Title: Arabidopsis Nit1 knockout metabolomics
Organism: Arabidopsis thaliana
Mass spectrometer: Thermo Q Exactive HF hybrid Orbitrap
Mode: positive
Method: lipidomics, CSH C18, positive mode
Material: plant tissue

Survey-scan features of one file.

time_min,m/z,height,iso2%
7.42,208.057,1.6e6,-
7.42,208.307,1.3e6,-
7.42,861.250,1.3e6,-
7.42,884.253,1.2e6,50
7.42,208.063,1.1e6,-
7.42,214.102,1.1e6,-
7.42,883.252,1.1e6,-
7.42,208.556,1.1e6,-
7.42,894.029,9.1e5,-
7.42,208.313,8.7e5,-
7.42,208.562,6.8e5,-
7.42,712.673,6.3e5,-
7.42,819.217,6.3e5,-
7.42,820.630,5.8e5,-
7.42,304.209,8.2e5,-
7.43,859.252,1.4e6,-
7.43,860.252,1.3e6,-
7.43,621.535,1.0e6,-
7.43,856.550,5.9e5,-
7.44,217.890,4.5e6,-
7.44,808.550,4.4e6,-
7.44,217.896,3.0e6,-
7.44,218.140,2.9e6,-
7.44,218.147,1.9e6,-
7.44,341.306,1.4e6,-
7.44,817.218,5.7e5,-
7.44,597.545,1.7e6,-
7.44,313.274,1.6e6,-
7.44,674.609,7.7e5,-
7.45,630.598,4.2e6,8
7.45,747.681,1.1e6,-
7.45,642.604,1.0e6,-
7.45,404.778,9.0e5,-
7.45,593.277,8.3e5,-
7.45,162.149,7.7e5,-
7.45,162.153,5.6e5,-
7.45,840.962,5.5e5,-
7.45,149.133,5.2e5,-
7.45,870.566,4.8e5,-
7.45,754.652,4.8e5,-
7.46,409.383,7.5e5,-
7.46,129.102,5.2e5,-
7.46,657.582,4.6e5,-
7.46,341.320,5.7e5,-
7.47,214.100,1.2e6,-
7.47,909.528,7.2e5,-
7.47,573.489,5.4e5,-
7.48,721.596,3.9e6,-
7.48,716.641,3.5e6,-
7.48,871.701,2.0e6,-
7.48,1026.775,1.5e6,22
7.48,789.615,1.2e6,-
7.48,681.603,1.2e6,-
7.48,640.588,1.1e6,-
7.48,575.504,9.5e5,-
7.48,1000.758,9.1e5,-
7.48,900.669,8.5e5,-
7.48,816.723,5.2e5,-
7.50,641.591,6.9e5,-
7.50,870.696,2.6e6,-
7.51,645.544,6.6e5,-
7.52,666.604,1.4e6,14
7.52,1007.720,4.6e5,16
7.53,671.560,1.1e6,6
7.53,714.638,7.3e5,-
7.53,620.577,2.8e6,11
7.53,647.460,2.1e6,10
7.53,692.656,1.2e6,15
7.56,680.599,1.6e6,-
7.56,802.633,7.2e5,-
7.56,646.593,4.6e5,-
7.56,688.623,4.6e6,11
7.58,878.707,1.1e6,14
7.58,744.594,9.9e5,-
7.58,745.597,7.6e5,-
7.58,856.726,6.9e5,24
7.58,317.115,4.5e5,-
7.59,684.651,1.8e6,-
7.59,302.145,1.2e6,-
7.59,747.682,5.0e5,28
7.60,706.634,1.3e6,18
7.61,226.952,4.6e5,-
7.62,780.630,1.7e6,-
7.62,696.651,6.5e5,-
7.62,785.587,5.8e5,-
7.62,682.614,5.1e5,-
7.62,718.633,5.0e5,-
7.62,413.267,1.8e6,-
7.62,692.620,5.4e5,-
7.63,847.644,2.8e6,20
7.63,671.560,6.8e5,-
7.64,854.662,1.4e6,-
7.65,214.080,1.5e6,-
7.67,842.688,3.3e6,19
7.67,822.623,1.4e6,16
7.67,413.802,1.0e6,-
7.67,666.604,8.2e5,-
7.67,425.378,8.0e5,-
7.67,653.588,5.1e5,-
7.67,1046.787,5.0e5,18
7.67,732.667,1.7e6,20
7.67,859.644,1.1e6,23
7.67,716.641,9.2e5,-
7.67,826.597,7.5e5,-
7.67,899.606,6.3e5,-
7.67,670.615,6.3e5,-
7.67,383.368,6.0e5,-
7.67,191.070,6.0e5,-
7.67,407.368,5.9e5,-
7.67,549.489,5.3e5,-
7.68,151.076,2.6e6,-
7.68,854.690,2.1e6,23
7.68,772.615,5.4e5,-
7.69,772.274,1.5e6,67
7.69,192.163,1.3e6,-
7.69,789.594,1.1e6,22
7.69,192.169,8.6e5,-
7.69,192.414,7.3e5,-
7.69,1000.759,6.9e5,-
7.69,207.158,6.5e5,-
7.69,896.714,5.4e5,-
7.69,192.419,5.1e5,-
7.69,750.630,5.1e5,-
7.69,397.383,5.0e5,-
7.70,766.652,1.2e6,-
7.71,522.562,2.3e6,4
7.71,886.736,2.0e6,21
7.71,908.717,1.8e6,23
7.71,872.618,8.1e5,-
7.72,892.244,1.2e6,95
7.72,214.106,5.5e5,-
7.73,613.572,4.6e6,13
7.73,141.001,4.6e6,-
7.73,630.598,2.4e6,-
7.73,631.602,1.6e6,-
7.73,448.841,1.2e6,-
7.73,882.028,8.9e5,-
7.73,425.802,6.4e5,-
7.73,162.149,5.2e5,-
7.73,896.673,5.1e5,-
7.74,219.048,7.6e5,-
7.75,653.564,1.3e6,14
7.75,633.544,9.8e5,8
7.75,895.037,8.4e5,-
7.75,628.589,6.1e5,-
7.75,226.952,5.0e5,-
7.77,216.095,1.0e6,-
7.77,163.133,1.8e6,-
7.78,131.163,2.0e6,-
7.79,646.593,6.8e5,-
7.79,800.729,4.8e5,-
7.80,821.628,7.9e5,-
7.81,835.643,3.8e6,17
7.81,830.688,2.9e6,14
7.81,413.267,2.4e6,3
7.81,392.778,1.1e6,-
7.81,209.081,1.1e6,-
7.81,395.368,8.9e5,35
7.81,1164.840,8.6e5,24
7.81,191.071,8.0e5,-
7.81,816.674,7.7e5,-
7.81,722.646,7.6e5,-
7.81,436.342,7.4e5,-
7.81,749.623,7.0e5,-
7.81,789.617,7.0e5,10
7.81,727.600,5.8e5,-
7.81,425.378,5.6e5,-
7.81,1186.823,5.4e5,14
7.81,785.664,5.3e5,-
7.81,167.034,4.6e5,-
7.82,775.680,3.1e6,20
7.82,770.724,1.8e6,-
7.82,735.687,6.7e5,-
7.82,325.221,4.6e5,-
7.83,753.697,5.8e5,-
7.85,771.728,9.1e5,-
7.86,690.639,2.2e6,9
7.86,782.646,1.5e6,-
7.86,1002.775,9.9e5,-
7.86,736.687,4.9e5,-
7.86,425.290,4.8e5,-
7.87,397.383,4.0e6,6
7.87,854.665,1.2e6,-
7.87,575.504,6.5e5,-
7.87,632.598,6.2e5,8
7.88,813.622,5.3e5,16
7.88,141.001,4.2e6,5
7.88,214.078,1.5e6,-
7.88,586.593,6.9e5,-
7.88,214.074,6.4e5,-
7.89,214.080,1.7e6,-
7.89,680.657,1.7e6,13
7.89,214.102,1.2e6,-
7.90,710.667,3.3e6,12
7.90,595.473,1.6e6,-
7.90,597.489,1.3e6,-
7.90,747.608,6.6e5,-
7.90,702.638,5.5e5,-
7.90,846.697,4.8e5,-
7.90,896.675,7.3e5,-
7.92,1032.842,4.9e5,-
7.93,933.272,3.2e6,77
7.93,907.345,2.5e6,-
7.93,732.648,2.0e6,-
7.93,784.661,1.4e6,22
7.93,976.338,1.1e6,-
7.93,977.339,1.1e6,44
7.93,350.255,9.0e5,-
7.94,957.272,3.7e6,76
7.94,226.561,3.3e6,-
7.94,226.811,3.1e6,-
7.94,227.061,2.8e6,-
7.94,226.568,2.1e6,-
7.94,226.818,1.9e6,-
7.94,227.068,1.7e6,-
7.94,227.310,1.5e6,-
7.94,227.318,9.6e5,-
7.94,285.010,4.7e5,-
7.95,893.235,1.2e6,-
7.95,891.239,1.2e6,-
7.95,892.240,1.2e6,-
7.95,789.618,9.7e5,-
7.95,494.530,6.9e5,-
7.96,216.923,4.7e5,-
7.98,413.267,2.0e6,-
7.98,247.167,5.8e5,-
7.98,226.952,4.9e5,-
7.99,842.665,1.6e6,-
7.99,864.648,6.7e5,-
7.99,317.115,4.7e5,-
8.01,636.572,6.2e5,-
8.02,922.733,2.5e6,20
8.02,900.751,2.2e6,20
8.02,623.682,1.6e6,-
8.02,558.559,8.9e5,-
8.02,637.698,4.6e5,-
8.03,878.521,7.1e5,-
8.03,214.080,1.6e6,-
8.04,862.693,2.1e6,21
8.04,624.685,8.3e5,-
8.04,867.649,7.9e5,-
8.05,150.027,3.0e6,-
8.05,784.661,8.8e5,-
8.05,705.519,6.4e5,-
8.06,214.074,6.4e5,-
8.06,712.682,4.7e5,-
8.07,670.637,4.7e6,9
8.07,819.627,3.8e6,21
8.07,383.368,3.5e6,-
8.07,883.037,3.1e6,-
8.07,663.534,2.5e6,12
8.07,131.163,2.1e6,-
8.07,160.648,1.9e6,-
8.07,823.643,1.5e6,21
8.07,669.616,1.3e6,-
8.07,151.889,1.2e6,-
8.07,715.547,1.2e6,-
8.07,160.652,1.2e6,-
8.07,197.081,1.2e6,-
8.07,910.752,9.0e5,38
8.07,1022.788,9.0e5,29
8.07,1048.804,8.5e5,25
8.07,160.899,8.0e5,-
8.07,397.347,7.1e5,-
8.07,151.893,7.0e5,-
8.07,884.736,6.7e5,-
8.07,161.887,5.7e5,-
8.07,797.643,5.7e5,-
8.07,785.665,5.6e5,-
8.07,160.903,5.5e5,-
8.07,203.664,5.5e5,-
8.07,668.620,5.2e5,-
8.07,152.140,4.7e5,-
8.08,236.168,2.1e6,-
8.08,844.704,6.2e5,-
8.08,401.290,4.6e5,-
8.09,214.102,1.3e6,-
8.10,214.106,5.6e5,-
8.10,830.689,2.7e6,21
8.10,395.368,7.0e5,-
8.10,845.707,4.7e5,-
8.11,694.636,8.3e5,11
8.12,835.643,1.1e6,-
8.13,749.624,9.2e5,-
8.13,750.627,7.2e5,-
8.14,849.659,5.3e5,-
8.15,150.027,2.9e6,-
8.15,830.661,1.1e6,-
8.15,708.630,6.3e5,-
8.16,209.081,8.9e5,-
8.16,191.071,7.8e5,-
8.18,413.267,1.7e6,-
8.18,951.727,1.8e6,-
8.19,226.952,5.1e5,-
8.20,721.626,4.6e5,-
8.21,966.264,1.3e6,81
8.21,929.745,7.8e5,-
8.21,710.645,5.7e5,11
8.22,784.549,6.3e5,-
8.22,676.604,4.6e5,-
8.23,712.683,5.6e5,-
8.23,688.641,2.2e6,8
8.23,598.492,1.8e6,-
8.23,846.294,1.3e6,79
8.26,599.503,8.4e5,-
8.26,595.472,8.1e5,-
8.26,596.476,5.1e5,-
8.27,597.489,3.9e6,-
8.27,646.614,1.1e6,-
8.28,401.290,2.8e6,-
8.28,839.666,1.4e6,-
8.28,694.636,1.1e6,-
8.28,946.772,9.5e5,24
8.28,883.037,8.3e5,-
8.28,208.172,5.4e5,-
8.28,129.102,5.0e5,-
8.28,768.724,9.3e5,-
8.28,924.745,6.2e5,-
8.28,813.584,4.9e5,-
8.28,615.535,4.6e5,-
8.30,553.441,2.7e6,9
8.30,425.378,2.6e6,-
8.30,663.608,1.4e6,11
8.30,695.613,9.6e5,-
8.30,878.662,8.5e5,-
8.30,134.358,7.0e5,-
8.30,882.734,4.8e5,-
8.30,134.107,4.8e5,-
8.30,134.362,4.6e5,-
8.31,407.368,1.8e6,-
8.31,391.336,1.1e6,-
8.31,268.219,1.5e6,-
8.31,304.214,4.7e5,-
8.33,812.581,9.0e5,-
8.33,540.457,7.8e5,-
8.33,745.706,6.7e5,-
8.33,175.148,6.6e5,-
8.33,413.321,5.6e5,-
8.33,595.488,5.3e5,-
8.33,147.117,4.9e5,-
8.33,740.707,4.8e5,-
8.33,215.180,4.8e5,-
8.33,308.208,4.5e5,-
8.33,858.721,5.0e6,20
8.33,179.170,4.4e6,-
8.33,179.415,3.6e6,-
8.33,341.321,3.4e6,-
8.33,477.446,3.3e6,-
8.33,381.352,3.0e6,-
8.33,409.383,2.9e6,-
8.33,217.195,2.8e6,-
8.33,327.305,2.7e6,-
8.33,179.420,2.4e6,-
8.33,191.180,2.2e6,-
8.33,189.164,2.2e6,-
8.33,599.555,2.2e6,-
8.33,863.674,2.1e6,-
8.33,203.180,2.1e6,-
8.33,177.164,2.0e6,-
8.33,149.133,2.0e6,-
8.33,395.368,1.9e6,-
8.33,531.493,1.9e6,-
8.33,205.195,1.8e6,-
8.33,749.623,1.8e6,14
8.33,738.604,1.6e6,-
8.33,273.258,1.4e6,-
8.33,463.431,1.4e6,-
8.33,545.509,1.4e6,-
8.33,231.211,1.4e6,-
8.33,163.148,1.3e6,-
8.33,245.227,1.2e6,-
8.33,421.383,1.1e6,-
8.33,257.227,1.0e6,-
8.33,313.289,1.0e6,-
8.33,271.242,9.9e5,-
8.33,353.321,9.5e5,-
8.33,285.258,9.5e5,-
8.33,449.415,9.4e5,-
8.33,325.289,9.3e5,-
8.33,339.305,9.2e5,-
8.33,461.415,8.8e5,-
8.33,489.446,8.6e5,-
8.33,744.702,8.5e5,-
8.33,135.117,8.5e5,-
8.33,693.802,8.4e5,-
8.33,137.133,8.3e5,-
8.33,475.430,8.2e5,-
8.33,161.133,8.1e5,-
8.33,716.320,7.8e5,-
8.33,464.434,7.6e5,-
8.33,355.336,7.4e5,-
8.33,393.352,7.1e5,-
8.33,423.399,7.0e5,-
8.33,287.274,6.5e5,-
8.33,170.405,6.5e5,-
8.33,299.274,6.1e5,-
8.33,219.211,5.8e5,-
8.33,543.494,5.6e5,-
8.33,159.117,5.4e5,-
8.33,517.477,5.2e5,-
